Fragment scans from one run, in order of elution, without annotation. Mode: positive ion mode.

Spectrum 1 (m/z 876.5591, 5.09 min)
Peak m/z	height
135.0058	11
145.1018	7
282.1643	8
292.2253	8
303.1414	7
349.1903	7
356.0709	6
358.2073	6
379.1318	6
388.1445	8
395.2228	7
481.1176	7
481.2661	10
490.1924	8
500.3180	9
507.2604	5
536.6491	6
554.5048	8
581.3094	100
581.3732	8
581.4833	6
582.3144	73
583.3173	15
583.3902	7
585.1461	6
603.2712	8
636.8352	6
726.9642	8

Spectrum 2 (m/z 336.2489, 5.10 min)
Peak m/z	height
133.1255	8
149.0604	6
164.1035	10
165.1118	39
166.1163	15
167.1210	6
171.1068	6
179.0969	7
180.1032	10
182.1247	11
194.1160	16
206.1157	8
208.0842	6
215.1485	7
220.1337	6
221.1481	6
257.9061	6
272.9929	6
276.2350	10
299.2109	6
301.2145	8
306.2405	9
308.1489	7
318.2419	23
320.2468	8
325.1327	10
334.2113	8
336.2502	100

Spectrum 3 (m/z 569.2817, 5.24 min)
Peak m/z	height
163.0975	9
207.1147	9
266.1482	17
299.1796	10
305.1475	9
311.1603	11
320.2005	10
341.2323	10
351.0970	11
387.2202	10
398.1879	9
433.2124	9
461.3079	10
473.3148	9
475.3199	14
477.3008	9
491.3077	9
507.9949	9
510.7125	9
513.2569	9
514.4480	10
522.2919	17
523.3043	14
524.2947	11
527.1519	9
566.2781	10
567.3229	100
569.2827	73

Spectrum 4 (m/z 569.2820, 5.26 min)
Peak m/z	height
122.0581	8
163.0931	6
165.1303	7
177.0915	7
214.1134	6
217.1452	14
225.0156	7
226.9514	12
259.0933	8
266.1512	19
272.3323	6
283.1919	6
293.0052	6
293.1722	6
320.1968	15
352.1939	7
399.1421	7
421.2753	7
435.3065	6
452.2581	7
473.3123	19
521.3741	6
523.2978	7
545.7059	7
546.9713	7
567.3227	100
567.4165	6
569.2854	55

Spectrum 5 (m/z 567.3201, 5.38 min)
Peak m/z	height
120.0412	1
148.0706	2
162.0931	2
163.0988	4
188.1044	2
216.1351	2
217.1442	2
240.1343	2
266.1533	1
270.1829	5
280.1675	4
284.2018	1
294.1764	2
303.0132	1
334.2119	11
334.2551	2
335.2201	3
381.2534	2
395.2591	1
433.2863	1
435.2992	7
436.3022	3
473.3089	5
474.3165	2
523.2833	2
524.2979	1
553.4507	1
567.3233	100

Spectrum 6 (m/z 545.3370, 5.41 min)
Peak m/z	height
100.1110	9
121.0630	4
133.1016	4
145.0997	11
163.1134	6
165.0490	5
168.1390	5
182.1540	5
184.1324	5
190.0656	4
191.0486	5
194.1540	14
208.0805	8
246.1876	4
262.2169	100
263.2204	17
264.2211	5
307.1830	7
437.3127	6
438.3205	7
481.2865	27
482.2899	9
499.2976	51
500.2996	24
501.2943	9
543.1889	5

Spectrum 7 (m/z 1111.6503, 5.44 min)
Peak m/z	height
259.1151	6
271.1833	5
281.1718	6
334.2124	5
435.2961	5
436.2786	5
443.1104	4
473.3018	5
480.1700	5
499.2978	5
531.9878	5
567.1827	4
567.3190	100
567.4246	5
568.3262	34
569.3324	10
570.3292	6
581.3431	5
587.1256	5
593.2566	5
595.1536	4
703.3056	4
744.1008	5
798.7470	6
799.8105	5
875.2111	5
930.9300	5
943.5855	4

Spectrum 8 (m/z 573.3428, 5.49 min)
Peak m/z	height
118.9491	7
120.0761	8
134.0594	7
134.0976	37
134.1470	8
135.0985	8
183.1036	11
188.1199	10
200.1646	13
228.0950	7
228.1511	7
261.0832	8
272.1909	8
302.8955	8
304.8870	8
307.1850	8
334.2164	10
389.2436	100
389.3062	8
390.2480	30
391.2722	8
397.9975	8
460.2886	8
532.7419	11
555.2269	8
570.3263	22
571.3172	14
573.3343	8

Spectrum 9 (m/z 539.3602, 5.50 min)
Peak m/z	height
100.1122	9
200.1647	11
355.2603	100
356.2619	20
357.2660	5

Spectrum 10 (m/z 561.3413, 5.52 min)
Peak m/z	height
100.1053	2
134.0939	2
138.0544	2
155.1126	2
197.8316	2
222.1462	3
262.1405	5
262.2124	2
289.1505	2
319.2161	2
334.1922	4
335.1903	3
351.1562	2
358.3876	2
375.2297	11
376.2296	2
389.2473	5
424.8926	2
447.2758	4
452.8032	2
461.1508	2
461.2208	3
473.8064	2
497.2986	2
499.2899	4
559.2429	2
559.3214	5
561.3432	100

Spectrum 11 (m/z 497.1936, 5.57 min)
Peak m/z	height
178.0724	12
192.0767	7
207.1003	7
216.0892	9
221.1211	7
245.1200	9
246.1340	19
262.2148	7
264.1631	8
278.0982	11
289.1812	7
331.8198	7
337.3060	9
358.1015	7
369.1149	7
385.2334	36
386.2276	11
386.2568	10
420.2370	11
421.0779	8
446.7002	8
461.3135	8
478.8629	7
479.2825	9
482.3098	7
494.1750	7
495.2359	10
497.1965	100

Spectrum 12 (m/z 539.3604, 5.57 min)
Peak m/z	height
100.1128	6
200.1640	14
201.1640	7
228.1626	4
323.1473	7
355.2586	100
356.2626	24
537.3452	9

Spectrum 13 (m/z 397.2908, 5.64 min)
Peak m/z	height
98.0353	7
123.1158	7
125.0246	7
199.0728	10
202.0818	8
207.2238	7
211.0952	8
216.2300	7
218.7778	7
223.1713	8
239.1596	7
267.1545	7
270.1819	8
279.1935	8
282.2156	10
283.1865	8
299.1631	9
301.1696	7
308.2430	8
317.8918	8
323.2162	19
324.2207	11
338.2393	7
339.2833	7
345.2556	7
388.9844	8
395.2377	7
397.2948	100

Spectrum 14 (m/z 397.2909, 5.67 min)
Peak m/z	height
98.0329	4
112.0790	2
113.0202	6
143.0141	2
169.0843	3
179.1364	2
183.0956	3
214.1017	3
245.9249	2
253.1742	9
254.1822	17
255.1875	2
269.1732	3
282.2134	3
283.1893	12
284.1879	3
293.6797	2
295.1908	3
296.1964	2
311.2160	4
323.2206	9
324.2178	4
351.2428	2
361.2349	2
379.2811	12
380.2902	9
388.7449	2
397.2929	100

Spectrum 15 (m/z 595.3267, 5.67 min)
Peak m/z	height
129.0353	5
194.0709	4
229.1213	4
247.0874	4
255.1709	5
256.1312	6
281.1123	4
283.1315	6
293.1414	4
303.1644	4
304.1508	5
331.0449	4
334.1955	6
336.1815	4
338.1879	4
403.8839	4
409.1407	4
453.9060	4
461.8529	4
474.2450	4
481.2601	10
482.2657	4
495.2119	8
504.2476	4
509.2556	8
529.2520	4
577.3134	4
595.3296	100

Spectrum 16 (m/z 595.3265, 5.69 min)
Peak m/z	height
165.1251	3
199.1499	3
208.1617	3
233.7568	3
235.1618	3
248.1051	3
258.8978	3
262.1520	3
279.1768	4
291.0834	3
295.1861	3
305.1582	3
309.1976	4
327.7505	3
334.1942	6
431.1274	3
440.2503	3
465.2424	3
467.2494	3
481.2663	9
483.2637	3
486.1953	3
491.2618	3
506.1578	3
591.4123	3
592.4068	5
593.3057	3
595.3308	100

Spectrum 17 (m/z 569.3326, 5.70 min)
Peak m/z	height
100.1126	13
120.0810	18
234.1489	18
262.1402	5
272.2001	9
389.2439	100
390.2468	7
475.3197	5
569.3399	18

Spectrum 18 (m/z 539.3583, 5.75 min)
Peak m/z	height
100.1088	10
121.0268	7
147.0117	7
153.0574	9
200.1654	22
200.1962	8
201.1616	7
226.9603	7
280.0955	8
281.1758	8
315.1971	7
323.1493	12
327.1239	10
355.2587	100
356.2659	17
357.2659	8
361.4090	7
366.7446	7
422.2801	8
442.7261	10
448.2207	7
483.2682	8
500.2378	8
507.4977	12
511.8741	8
537.2733	7
537.3350	30
539.3618	8

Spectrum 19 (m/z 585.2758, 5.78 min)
Peak m/z	height
97.0602	4
111.0782	4
147.9809	6
161.0996	4
162.0956	5
182.1648	4
216.1391	4
222.1851	5
234.1921	4
264.1375	5
278.2198	4
315.1332	5
329.2184	5
332.1718	5
355.2289	5
404.2797	5
442.1941	5
473.3117	40
474.3170	10
475.3228	6
539.2787	5
550.3274	5
561.3398	7
562.3639	4
582.3843	5
583.2610	7
583.3124	6
585.2795	100

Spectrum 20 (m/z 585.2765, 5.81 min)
Peak m/z	height
91.0636	2
100.1145	2
109.0571	2
161.0935	2
163.0964	2
165.0970	2
177.1180	2
218.1865	2
226.9483	2
234.1812	3
250.1849	2
272.1153	2
278.2136	2
279.2235	2
285.2016	2
406.1671	2
410.6518	2
429.8309	2
451.3254	2
458.2585	2
466.1934	2
473.3152	27
474.3170	9
475.3219	4
505.2909	2
511.1855	2
583.3196	3
585.2788	100

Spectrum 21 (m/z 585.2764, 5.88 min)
Peak m/z	height
98.0983	5
143.0877	6
158.0740	5
178.1230	5
214.1509	5
240.1319	5
251.1078	5
260.2057	4
273.1635	6
282.1841	5
284.1975	38
285.2037	9
310.1078	4
380.2018	4
427.2017	5
428.7333	5
431.2077	7
473.3103	42
474.3188	13
506.9097	5
519.2563	8
520.2604	11
556.2961	5
582.3086	6
583.1830	8
583.3169	79
583.4138	4
585.2796	100

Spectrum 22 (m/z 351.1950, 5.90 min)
Peak m/z	height
133.0723	2
144.9985	2
151.0984	1
163.1105	2
169.0506	1
179.1390	1
204.0581	2
217.0732	2
219.0099	2
277.1149	1
288.1124	2
289.1403	3
292.7626	2
295.2847	1
302.1748	2
302.8949	2
303.2379	1
307.1146	1
311.1283	1
326.0908	2
329.7020	2
330.8558	2
334.1876	1
336.1990	2
347.1545	2
349.1350	1
349.1825	4
351.1955	100

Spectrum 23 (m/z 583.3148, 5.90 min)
Peak m/z	height
135.0102	8
147.0814	7
169.0765	6
176.1072	7
177.1335	6
182.0786	8
203.1051	13
239.0903	6
258.1516	7
266.1496	7
284.1988	65
285.2059	13
301.1412	6
302.1264	6
322.1315	6
362.9421	6
403.2235	10
412.7144	7
415.2697	7
473.3141	36
474.3221	8
475.3281	7
501.3278	6
522.2775	9
542.4177	7
580.3118	7
581.3283	6
583.3170	100

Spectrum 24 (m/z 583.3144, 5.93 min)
Peak m/z	height
131.0460	9
148.0776	9
178.1310	7
180.0033	9
185.0936	13
199.1131	8
240.1349	8
244.0958	7
245.1168	9
280.1983	7
281.1653	9
284.1988	80
285.2031	10
292.1706	6
297.2402	6
364.1529	10
381.1609	15
382.1788	8
403.2275	8
456.1979	8
470.8565	7
473.3143	23
474.3169	18
483.2149	7
545.2075	7
548.2604	7
581.3238	10
583.3193	100

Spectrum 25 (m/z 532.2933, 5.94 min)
Peak m/z	height
111.0781	7
135.0820	7
148.0001	9
151.0398	9
153.0251	8
165.0533	7
172.0424	7
180.0780	8
207.0974	7
209.1158	7
216.1370	9
226.9569	8
264.9303	9
267.0890	8
289.1432	8
302.2304	8
327.2025	8
352.1903	8
455.1782	8
467.7995	8
473.3111	38
474.3183	30
475.3169	7
514.3799	9
529.2328	9
529.8163	9
530.3139	8
532.2966	100

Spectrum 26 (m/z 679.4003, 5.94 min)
Peak m/z	height
128.0625	8
194.9088	8
221.1359	13
226.9479	9
243.1390	10
257.1742	8
271.8787	9
276.1915	10
303.1826	9
317.0862	9
351.1936	100
352.1993	21
352.7171	12
353.0349	9
353.1995	16
360.2175	9
366.1725	10
381.0288	9
452.3038	10
466.9045	10
478.2227	8
529.3335	12
540.8617	9
592.8547	8
595.0908	12
672.2047	9
677.2452	9
677.4317	9

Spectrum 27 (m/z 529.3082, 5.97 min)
Peak m/z	height
139.0454	5
166.0956	7
201.1318	5
206.0989	8
261.1578	7
264.1371	5
274.9821	5
278.2128	6
278.2792	5
316.9338	5
328.1284	5
365.0155	5
375.3970	7
386.1429	5
396.8780	5
403.1914	5
411.0060	5
460.8859	5
463.4189	6
468.7814	6
473.1946	10
473.3135	100
473.3828	5
474.3159	19
510.3837	5
512.1884	5
523.7981	6
529.3160	9

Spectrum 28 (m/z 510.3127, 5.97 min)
Peak m/z	height
101.1174	9
128.0627	9
128.9876	9
133.0977	9
136.1180	12
151.0496	10
161.0910	14
168.1411	11
178.1230	9
181.1238	9
195.0867	9
197.0402	8
260.2062	10
279.2162	9
291.2391	9
313.0728	9
336.2136	21
394.1982	9
435.2194	9
451.1827	9
451.3289	65
452.3371	28
476.7787	9
504.2065	11
507.3080	26
508.0079	9
508.3144	18
510.3131	100

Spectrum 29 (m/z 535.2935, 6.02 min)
Peak m/z	height
93.9674	6
95.0141	6
154.1202	6
169.0999	8
175.0787	6
178.1176	6
179.0618	7
198.0444	6
205.1542	7
215.0546	6
224.0875	7
245.9619	6
310.1988	10
334.1513	7
354.9933	9
473.3139	36
474.3184	8
476.3485	9
481.1737	6
490.6986	6
495.3521	6
507.3018	14
509.3141	7
532.2955	58
533.2374	10
533.2975	34
533.3464	14
535.2929	100

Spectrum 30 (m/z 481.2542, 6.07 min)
Peak m/z	height
118.0845	6
125.8738	7
138.0370	14
138.0631	6
154.1634	6
167.0717	6
175.0314	6
189.1914	8
194.1014	6
227.0890	7
228.2001	6
232.0344	9
243.1143	6
248.1472	100
248.1990	6
249.1503	16
249.1783	7
250.1425	20
252.2284	6
263.1227	6
287.1406	7
292.1061	6
293.0764	6
295.1072	6
343.2648	7
397.2353	6
435.2101	26
481.2589	15

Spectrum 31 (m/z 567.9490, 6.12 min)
Peak m/z	height
112.0234	16
165.1657	7
166.0182	15
168.0172	8
180.0459	7
203.9932	7
219.0630	7
225.0807	7
245.1198	10
285.1438	7
297.0279	7
301.1390	8
316.1087	7
377.2502	8
489.3504	8
493.9991	20
495.9963	17
497.9916	15
507.2994	10
526.7675	9
529.9777	14
530.7400	7
531.9795	7
532.9680	12
533.9667	22
565.9517	29
566.2738	7
567.9527	100

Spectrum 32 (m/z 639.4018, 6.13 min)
Peak m/z	height
147.1152	6
151.0715	6
161.0581	7
195.0199	7
247.0900	6
253.1207	6
257.1357	6
261.0313	6
277.1746	7
293.1885	6
294.9975	7
300.0923	6
301.1393	10
303.2342	7
358.9492	6
391.1888	6
399.0259	7
407.1977	6
408.0938	6
417.1619	6
420.1143	7
488.0612	7
568.9855	7
569.9348	9
571.1287	6
571.9495	8
636.2919	11
639.4081	100

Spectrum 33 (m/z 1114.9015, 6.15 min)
Peak m/z	height
494.0023	10
495.9966	18
496.9994	5
497.9934	8
529.9792	12
530.9731	8
531.9731	22
532.9763	5
533.9684	15
565.9517	24
566.9581	8
567.9506	100
568.9521	29
569.9456	62
570.9466	13
571.9446	19
572.9482	12

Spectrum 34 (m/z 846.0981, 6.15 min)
Peak m/z	height
201.9952	9
203.9898	10
301.1408	43
302.1433	6
310.9744	8
329.0263	6
383.9440	7
494.0012	39
495.0009	14
495.9945	49
497.9936	39
498.9953	10
499.9966	7
529.9746	13
530.9841	7
531.9735	32
532.9678	13
533.9677	15
534.9728	8
535.9677	9
565.9528	44
566.9559	16
567.9502	100
568.9520	17
569.9479	65
570.9510	33
571.9434	35
572.9434	11

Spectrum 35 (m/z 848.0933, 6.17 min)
Peak m/z	height
72.0065	9
203.9914	12
249.1495	10
301.1385	21
325.0312	13
327.0186	9
470.7826	11
494.0025	41
494.9975	15
495.9988	40
497.0016	9
497.9974	29
531.9769	15
532.9785	11
533.9720	18
534.9632	14
565.9553	21
566.9646	20
567.9496	100
568.9586	32
569.1275	9
569.9440	86
570.9501	16
571.9443	37
572.9346	18
573.9443	19
620.1291	9
845.8499	10

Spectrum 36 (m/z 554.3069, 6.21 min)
Peak m/z	height
179.0951	2
189.1226	1
192.0047	1
192.0647	2
208.0922	1
215.0675	2
217.0871	2
223.0951	1
236.2031	2
243.1232	3
263.1631	3
314.2096	2
320.2224	3
342.1957	2
350.9025	3
354.1312	2
360.2175	3
369.1717	2
390.1815	1
406.2341	2
465.2485	2
511.2878	3
536.2966	11
537.2983	5
538.3069	2
551.3533	15
552.3552	7
554.3094	100

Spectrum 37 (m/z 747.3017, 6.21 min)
Peak m/z	height
123.0426	8
128.0646	9
133.0884	8
219.1011	8
227.1456	9
243.0208	9
247.1618	9
315.1616	9
508.2722	9
567.2252	9
569.2094	14
575.2119	8
599.2438	8
653.2314	9
655.2575	64
656.2662	19
657.2474	21
658.2623	11
683.2475	28
701.2617	19
715.3273	9
729.2908	27
730.3060	15
731.2872	9
732.7914	12
744.5186	12
745.4288	8
747.3043	100

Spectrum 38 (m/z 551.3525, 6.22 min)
Peak m/z	height
129.9885	9
156.0732	7
170.0899	7
199.0708	11
201.9963	8
217.0853	13
237.1431	7
263.1574	16
285.1100	8
309.2423	7
312.1190	8
320.2409	7
353.1281	9
360.2079	12
379.2356	7
380.1488	12
398.1604	12
419.9277	10
421.9200	11
435.2979	7
465.2334	10
476.2309	7
477.2608	7
510.2792	9
536.2948	25
537.3024	14
549.3122	11
551.3533	100

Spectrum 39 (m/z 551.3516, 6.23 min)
Peak m/z	height
191.1067	5
193.1205	4
217.0858	5
228.0584	5
248.2143	4
313.0989	5
335.0831	5
360.1794	4
360.2080	5
389.2071	4
419.9248	7
420.9205	5
421.9131	9
437.1685	5
447.5497	6
465.2411	6
472.5419	5
473.3150	7
474.3218	4
481.2610	5
509.5114	4
526.3060	4
527.0022	5
536.2982	28
537.3060	12
548.2645	4
549.3090	79
551.3566	100

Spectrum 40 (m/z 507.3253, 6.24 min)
Peak m/z	height
97.0620	8
162.1026	8
171.0725	9
182.0060	7
199.1298	7
224.1529	7
231.1133	9
234.0911	7
235.1459	8
274.8698	7
280.1447	9
294.1024	8
296.1847	7
315.1891	8
320.2658	8
326.0476	7
349.1822	9
382.1871	7
387.6655	7
388.1085	9
435.2481	9
436.7317	10
449.2229	7
463.2300	8
463.3200	8
469.6606	7
505.2407	7
507.3284	100

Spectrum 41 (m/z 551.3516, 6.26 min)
Peak m/z	height
127.0779	3
129.0735	4
132.9898	3
200.1029	5
202.1351	3
223.0549	3
241.0703	3
287.1404	5
314.2114	3
325.2362	3
331.9176	4
341.2182	3
360.2137	4
386.2134	5
396.2241	3
425.2102	4
434.3105	4
439.2688	3
441.6581	4
465.2415	4
466.6723	5
473.3129	6
474.3189	4
475.3327	3
507.5415	4
549.3102	69
549.4452	4
551.3546	100

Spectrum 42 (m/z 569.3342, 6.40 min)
Peak m/z	height
109.0609	5
123.0647	5
134.0952	13
163.0946	4
182.9496	4
197.0065	4
244.0551	4
262.1438	7
270.1823	8
271.1855	10
288.1054	4
320.0449	4
336.2270	8
389.2441	8
432.1352	4
435.2939	15
436.2960	6
475.3297	11
476.3268	7
476.4045	4
527.3154	4
540.2687	4
549.2481	4
552.7848	4
566.3137	5
566.5048	4
567.3136	4
569.3378	100

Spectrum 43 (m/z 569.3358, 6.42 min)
Peak m/z	height
163.0920	2
176.1053	3
178.1256	2
202.1224	4
207.1689	2
245.1759	2
256.1698	5
262.1457	6
263.1450	3
270.1835	7
272.2003	2
282.1832	4
283.1807	2
303.1548	2
322.2130	5
336.2286	8
367.2395	4
381.2500	4
382.2573	4
389.2428	12
390.2486	4
435.2958	12
436.3039	4
475.3323	5
476.3345	3
503.2282	3
525.3217	3
569.3387	100

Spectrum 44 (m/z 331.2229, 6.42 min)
Peak m/z	height
91.9926	5
131.0801	5
151.0936	11
159.0086	6
163.8231	5
176.8714	6
181.1051	5
190.8951	5
234.7800	7
236.0809	7
240.0454	5
246.1523	5
257.0975	5
269.8870	5
271.0261	5
293.1681	5
329.0793	4
331.2253	100

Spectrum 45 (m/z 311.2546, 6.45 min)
Peak m/z	height
111.8576	1
142.0798	1
151.1472	1
173.0880	1
183.0789	1
183.1031	2
204.0125	1
207.1143	1
214.9931	1
220.0920	1
229.0754	1
236.9377	1
240.1623	1
250.1527	1
261.1822	1
261.2176	1
265.1892	1
265.2572	1
271.2716	1
278.8835	1
280.0813	1
288.1156	1
290.2682	1
293.1031	1
295.1853	1
309.1277	2
309.2394	14
311.2556	100

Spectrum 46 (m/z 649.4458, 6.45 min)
Peak m/z	height
110.1026	11
137.0645	12
147.0765	9
219.1158	14
222.1252	10
244.9296	11
271.1667	10
280.1779	12
285.2411	10
300.1954	10
311.2541	10
313.1606	11
330.9389	10
341.2059	9
357.1111	10
361.2956	10
363.1519	10
365.2236	10
447.2254	11
488.1971	11
494.2050	10
516.2498	10
554.2785	11
581.1220	10
591.2025	10
621.3836	11
622.2819	17
649.4493	100

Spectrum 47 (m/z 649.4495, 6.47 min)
Peak m/z	height
51.0281	9
133.1113	10
156.9546	11
195.1225	9
201.1570	9
204.1091	9
243.0176	8
277.0650	10
308.1686	7
311.2523	8
319.1304	8
328.3190	7
346.2834	8
360.2906	10
365.2313	8
376.9328	8
449.1594	7
459.3015	9
473.3251	8
539.2374	9
573.1465	10
580.8484	8
603.3284	9
616.2838	7
624.9458	9
635.2324	11
647.3720	12
649.4481	100

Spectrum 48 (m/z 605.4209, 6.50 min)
Peak m/z	height
117.0677	7
201.1258	10
233.0506	10
249.1808	8
270.3123	15
311.2578	12
312.2594	7
330.1065	7
331.2212	7
331.9134	8
332.8895	7
333.1619	7
341.0256	7
349.1298	9
352.0888	7
357.0094	8
374.8721	7
377.2303	7
386.1853	7
387.0345	7
389.2068	8
414.1586	9
495.4134	7
520.8633	8
563.7839	7
603.3790	11
603.4677	7
605.4244	100

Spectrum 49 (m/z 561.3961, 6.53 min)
Peak m/z	height
226.9548	9
237.1032	6
238.9579	6
244.1795	7
262.1283	7
262.1997	7
270.1550	6
270.3152	13
271.1635	8
309.2073	7
311.2517	9
319.1732	6
321.2139	8
334.1874	6
360.8747	6
364.6503	10
370.2931	6
375.2243	9
378.6545	7
415.2046	7
433.2158	6
461.2189	6
463.2043	6
481.3666	6
494.1476	6
551.7512	6
558.6168	7
561.3978	100

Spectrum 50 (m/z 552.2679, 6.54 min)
Peak m/z	height
149.0188	6
202.0831	5
206.1217	8
218.1507	5
229.0846	5
232.1689	5
243.0303	5
250.1403	5
261.1213	5
265.1493	8
283.8447	5
294.1401	6
315.1764	5
318.2055	18
328.1751	5
330.1648	7
345.1920	6
347.2065	5
352.1652	5
359.1830	5
375.9061	5
377.1999	5
481.1562	5
492.2495	5
494.2565	11
506.1478	5
550.3406	10
552.2701	100

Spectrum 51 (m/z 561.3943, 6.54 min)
Peak m/z	height
160.9899	7
167.0408	6
221.9771	5
231.0802	7
265.1473	6
270.3141	12
275.1273	6
283.1577	8
311.2601	5
320.9074	5
324.8413	5
363.2911	5
370.1860	6
385.2165	5
415.2535	6
458.6964	7
481.3709	6
497.9734	6
519.2074	9
532.2450	13
532.2817	7
539.2750	9
541.7366	5
559.3101	5
559.3608	5
561.3972	100

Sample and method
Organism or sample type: Cyanobacteria
Instrument: maXis
Preparation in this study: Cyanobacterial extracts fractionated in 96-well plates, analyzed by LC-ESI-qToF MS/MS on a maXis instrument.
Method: LC-ESI-qToF MS/MS, maXis
Project: Cyanobacteria
